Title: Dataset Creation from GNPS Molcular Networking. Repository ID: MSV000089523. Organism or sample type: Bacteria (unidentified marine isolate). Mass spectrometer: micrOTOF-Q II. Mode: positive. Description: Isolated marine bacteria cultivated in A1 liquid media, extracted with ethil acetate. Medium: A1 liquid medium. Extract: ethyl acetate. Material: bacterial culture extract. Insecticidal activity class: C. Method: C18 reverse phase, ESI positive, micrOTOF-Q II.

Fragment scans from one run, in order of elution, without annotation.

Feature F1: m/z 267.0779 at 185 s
97.0877|0.11,
99.0376|0.07,
102.0800|0.11,
103.0473|0.11,
105.0542|0.08,
108.0410|0.08,
109.0441|0.16,
110.0600|0.07,
111.0717|0.12,
112.0388|0.08,
115.0583|0.06,
119.0327|0.58,
120.0333|0.12,
124.0680|0.06,
129.0403|0.08,
136.0597|1.00,
137.0541|0.21,
159.0498|0.05,
179.0565|0.09,
254.9804|0.04,
255.8821|0.06

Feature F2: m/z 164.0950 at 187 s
93.0283|0.25,
94.0362|1.00,
96.0432|0.09,
96.1028|0.06,
105.0617|0.73,
106.0716|0.21,
107.0316|0.07,
108.0457|0.27,
109.0358|0.19,
119.0296|0.29,
120.0368|0.42,
121.0518|0.12,
121.9478|0.07,
122.0600|0.40,
123.0971|0.08,
152.0314|0.10

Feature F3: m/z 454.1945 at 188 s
100.0423|0.03,
101.0530|0.08,
120.0338|0.03,
136.0639|0.09,
149.0722|0.04,
150.0555|0.06,
260.0844|0.03,
265.0592|0.05,
267.0753|0.17,
299.0886|0.04,
304.1403|0.06,
307.0334|0.03,
309.0969|0.03,
318.0038|0.04,
322.1417|0.15,
344.0502|0.03,
349.1368|0.19,
350.1409|0.24,
351.1524|0.03,
436.1829|0.12,
437.1788|0.03,
454.1887|1.00

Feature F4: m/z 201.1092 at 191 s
94.0468|0.03,
95.0870|0.05,
102.0398|0.06,
103.0512|0.35,
104.0753|0.05,
105.0638|0.03,
106.9297|0.02,
107.0274|0.04,
114.0457|0.05,
115.0547|0.18,
116.0646|0.04,
117.0576|0.11,
118.8933|0.03,
119.0558|0.04,
125.0801|0.06,
128.9415|0.04,
130.0641|1.00,
131.0586|0.05,
137.0985|0.04,
143.0726|0.10

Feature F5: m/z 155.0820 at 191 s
98.0491|0.38,
110.0609|0.38,
115.0769|0.39,
127.0878|1.00,
155.0793|0.31

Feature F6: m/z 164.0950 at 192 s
88.0715|0.12,
93.0331|0.64,
94.0465|0.25,
95.0611|0.16,
103.0523|0.38,
104.0489|0.15,
105.0675|1.00,
106.0390|0.52,
107.0611|0.23,
108.0519|0.26,
110.0535|0.14,
119.0469|0.16,
120.0397|0.62,
121.0535|0.71,
122.0592|0.24,
123.0656|0.42,
124.0742|0.11,
132.0801|0.19,
145.0819|0.18,
149.0735|0.15,
152.9737|0.07,
164.0952|0.40

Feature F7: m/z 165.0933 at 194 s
92.0228|0.06,
93.0256|0.18,
94.0313|0.21,
95.0546|0.14,
100.0732|0.10,
103.0533|0.13,
104.0448|0.13,
105.0667|1.00,
107.0322|0.04,
108.0558|0.21,
109.0219|0.09,
112.0361|0.10,
119.0313|0.28,
120.0476|0.18,
120.8668|0.05,
121.0425|0.27,
122.0548|0.20,
123.0822|0.08,
148.0785|0.16,
149.0595|0.22,
152.0325|0.10

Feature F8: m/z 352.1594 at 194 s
100.0676|0.09,
107.0684|0.09,
122.0597|0.10,
146.9732|0.11,
150.0597|0.07,
164.0975|0.07,
183.1129|0.06,
209.0903|0.08,
220.1059|0.06,
262.1296|0.06,
269.0365|0.08,
273.1071|0.09,
280.0695|0.07,
295.0605|0.10,
300.0819|0.07,
301.2188|0.07,
302.0792|0.06,
308.0950|0.06,
311.0602|0.06,
334.1081|0.07,
350.1230|0.07,
352.1571|1.00

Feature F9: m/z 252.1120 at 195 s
94.0366|0.07,
95.0462|0.02,
107.0450|0.04,
108.0477|0.03,
109.0496|0.06,
110.0740|0.04,
119.0320|0.49,
120.0351|0.08,
136.0592|1.00,
137.0574|0.11

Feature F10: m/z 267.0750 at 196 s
89.0555|0.04,
92.0249|0.10,
93.0053|0.05,
94.0624|0.17,
95.0453|0.15,
105.0633|0.06,
109.8707|0.03,
110.0777|0.14,
111.0023|0.04,
115.0916|0.16,
119.0286|0.49,
120.0429|0.17,
122.0442|0.15,
123.0948|0.02,
135.8203|0.05,
136.0590|1.00,
137.0405|0.28,
188.1388|0.11,
267.0730|0.85

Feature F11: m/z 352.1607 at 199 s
106.0647|0.04,
108.0379|0.04,
117.0709|0.04,
119.0337|0.03,
121.0486|0.05,
122.0549|0.03,
151.0887|0.04,
156.9305|0.04,
157.1395|0.05,
162.0749|0.04,
164.0865|0.05,
267.0786|0.03,
291.2563|0.04,
308.1064|0.04,
310.1729|0.04,
312.2679|0.03,
321.0179|0.03,
323.9484|0.04,
331.0752|0.04,
336.1017|0.05,
350.1370|0.03,
352.1609|1.00

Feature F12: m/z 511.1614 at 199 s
123.0761|0.02,
125.0702|0.03,
136.0570|0.20,
137.0549|0.03,
267.0759|1.00,
268.0992|0.20,
269.0961|0.06,
296.0957|0.03,
368.0700|0.03

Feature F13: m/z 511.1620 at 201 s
123.0748|0.04,
136.0611|0.13,
265.0556|0.02,
267.0762|1.00,
268.0893|0.21,
269.0910|0.07

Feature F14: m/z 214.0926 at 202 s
90.0420|0.14,
93.0609|0.12,
98.0509|0.12,
101.0564|0.14,
102.0429|0.21,
105.0456|0.12,
109.0941|0.12,
115.0529|1.00,
116.0570|0.23,
122.0526|0.12,
125.0653|0.19,
128.0515|0.33,
129.0498|0.44,
130.0723|0.15,
141.0564|0.23,
142.0552|0.19,
154.0643|0.13,
156.0966|0.15,
158.0546|0.11,
167.0766|0.54,
183.0670|0.13,
196.0685|0.13

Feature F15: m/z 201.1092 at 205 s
96.0472|0.02,
101.1079|0.03,
102.0433|0.07,
103.0505|0.29,
104.0483|0.06,
112.9549|0.03,
115.0555|0.30,
116.0615|0.07,
117.0584|0.12,
122.0881|0.03,
127.1222|0.03,
128.0627|0.04,
129.0564|0.03,
130.0641|1.00,
131.0644|0.12,
132.0805|0.03,
142.0586|0.07,
143.0641|0.04,
144.0750|0.03,
157.1009|0.03,
158.0770|0.06,
159.0898|0.03

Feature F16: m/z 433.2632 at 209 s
74.0659|0.09,
95.0690|0.13,
109.1013|0.10,
110.0550|0.11,
123.0726|0.14,
126.0898|0.09,
154.0821|0.20,
252.1724|0.12,
262.1818|0.31,
267.0750|0.29,
282.9992|0.09,
289.2267|0.21,
290.1118|0.09,
298.0148|0.09,
299.0157|0.09,
303.0352|0.11,
310.0704|0.09,
317.0297|0.09,
321.0166|0.10,
390.2259|0.09,
403.1862|0.11,
433.2649|1.00

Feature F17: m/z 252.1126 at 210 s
94.0401|0.07,
109.0538|0.07,
117.0578|0.04,
119.0346|0.43,
120.0334|0.07,
136.0604|1.00,
137.0521|0.15

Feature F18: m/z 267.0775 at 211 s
98.0567|0.19,
105.0267|0.04,
113.0360|0.16,
117.0946|0.21,
118.9873|0.12,
122.0545|0.16,
123.0434|0.24,
130.0763|0.06,
136.0496|0.18,
136.1640|0.03,
138.1425|0.07,
163.0830|0.12,
192.2363|0.06,
220.0202|0.16,
264.0996|0.17,
265.1165|0.34,
267.0737|1.00

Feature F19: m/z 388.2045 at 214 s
98.0031|0.08,
99.0198|0.04,
110.0574|0.03,
112.0209|0.05,
113.0286|0.95,
114.0365|0.10,
115.0302|0.05,
118.0610|0.03,
125.0745|0.03,
126.0372|0.40,
128.0946|0.03,
136.0522|0.03,
143.0705|0.03,
144.0490|1.00,
145.0582|0.09,
146.0483|0.08,
159.0773|0.02,
255.0208|0.03,
269.1412|0.02,
317.0509|0.03,
323.1023|0.03,
386.1534|0.03

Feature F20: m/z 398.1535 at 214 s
108.0538|0.15,
113.0209|0.33,
120.0482|0.17,
133.1001|0.20,
136.0602|0.42,
144.0376|0.18,
150.0546|0.15,
183.0274|0.17,
264.1103|0.40,
266.1294|0.29,
280.1029|0.32,
301.0546|0.15,
309.0371|0.15,
314.0969|0.18,
334.1463|0.33,
352.1311|0.15,
357.0695|0.15,
375.0757|0.15,
381.3210|0.17,
396.0947|0.21,
396.3243|0.26,
398.1535|1.00

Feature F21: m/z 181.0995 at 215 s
93.0128|0.11,
94.0626|0.27,
103.0501|0.79,
105.0523|1.00,
109.0129|0.46,
111.9670|0.53,
118.0474|0.77,
125.0582|0.48,
137.1208|0.38,
150.0494|0.44,
155.1121|0.44

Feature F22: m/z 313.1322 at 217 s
91.0447|0.32,
103.0481|0.44,
109.0705|0.33,
111.0542|0.40,
112.0148|0.25,
113.0290|0.38,
115.0232|0.30,
124.0692|0.36,
136.0606|0.31,
137.0430|0.18,
144.0420|1.00,
148.0888|0.35,
265.0816|0.21,
266.1220|0.23,
278.1505|0.27,
284.9675|0.25,
293.1599|0.21,
295.1845|0.27,
296.0890|0.27,
297.1031|0.18,
311.1512|0.54,
311.2659|0.47

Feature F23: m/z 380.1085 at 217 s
94.0338|0.17,
98.0926|0.26,
109.0413|0.19,
113.0246|0.56,
126.0267|0.15,
127.0463|0.22,
135.1001|0.22,
136.0636|1.00,
141.0619|0.17,
160.0838|0.20,
250.1365|0.16,
262.1059|0.37,
267.0945|0.17,
268.1022|0.36,
279.0801|0.21,
290.0875|0.21,
313.0883|0.24,
317.1891|0.28,
336.1057|0.20,
360.0883|0.20,
363.3040|0.21,
378.1714|0.30

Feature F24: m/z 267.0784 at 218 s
92.0236|0.09,
110.0217|0.07,
111.0529|0.11,
113.0297|0.13,
113.8878|0.02,
114.0388|0.06,
116.0546|0.04,
119.0335|0.10,
121.0628|0.10,
122.0735|0.10,
130.0558|0.12,
130.9248|0.04,
136.0630|0.35,
144.0920|0.11,
203.0867|0.09,
251.0936|0.07,
253.8900|0.03,
254.1057|0.02,
265.1395|0.10,
267.0766|1.00

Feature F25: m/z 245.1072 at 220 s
97.0713|0.04,
98.0575|0.14,
108.0523|0.03,
110.0212|0.03,
125.0693|1.00,
126.0683|0.05,
127.0475|0.07,
130.0599|0.02,
153.0909|0.03,
181.0992|0.30,
182.1048|0.04

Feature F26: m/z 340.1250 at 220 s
85.0708|0.38,
101.9646|0.32,
113.0486|0.29,
120.0732|0.32,
126.0513|0.76,
127.0355|0.21,
136.0618|1.00,
144.0375|0.57,
172.0005|0.42,
249.1197|0.25,
283.0233|0.39,
292.1071|0.19,
296.1645|0.53,
305.0771|0.18,
307.0634|0.42,
314.1813|0.24,
317.0081|0.42,
321.1239|0.45,
323.2095|0.55,
324.2873|0.36,
338.1605|0.24,
338.2896|0.29

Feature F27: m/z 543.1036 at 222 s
267.0729|0.23,
268.0108|0.08,
268.0941|0.07,
296.0845|0.23,
297.1350|0.27,
298.0986|0.19,
299.0376|0.24,
299.1118|0.28,
300.0993|0.15,
301.0848|0.16,
301.1644|0.19,
302.1022|0.15,
317.0286|0.44,
319.0333|0.15,
340.0299|0.14,
344.0866|0.07,
430.0571|0.08,
431.1344|0.07,
442.0568|0.07,
479.1021|0.21,
541.1207|0.09,
543.1030|1.00

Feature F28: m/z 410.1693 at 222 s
91.0490|0.09,
97.0670|0.12,
103.0532|0.26,
107.0521|0.07,
108.0615|0.11,
109.0518|0.10,
120.0791|0.47,
125.0678|1.00,
127.0626|0.08,
144.1081|0.08,
153.1029|0.16,
154.1013|0.08,
181.1036|0.30,
245.0983|0.11,
268.1149|0.09,
278.1042|0.09,
283.0538|0.09,
318.0208|0.08,
326.0698|0.07,
328.1424|0.06,
351.0640|0.08,
408.2367|0.07

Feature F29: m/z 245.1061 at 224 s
98.0586|0.13,
108.0455|0.02,
125.0695|1.00,
126.0721|0.05,
127.0547|0.02,
153.0994|0.03,
181.0988|0.35,
182.0987|0.04

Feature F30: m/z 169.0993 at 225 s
47.9576|0.09,
94.0603|0.37,
96.0608|0.50,
98.0590|0.37,
99.0516|0.33,
104.0892|0.30,
107.0670|0.37,
109.0683|1.00,
111.0388|0.33,
111.0916|0.16,
119.0647|0.22,
120.0781|0.65,
120.9147|0.13,
121.0727|0.24,
125.0890|0.37,
126.0956|0.29,
133.0938|0.32,
139.0779|0.30,
150.0745|0.45
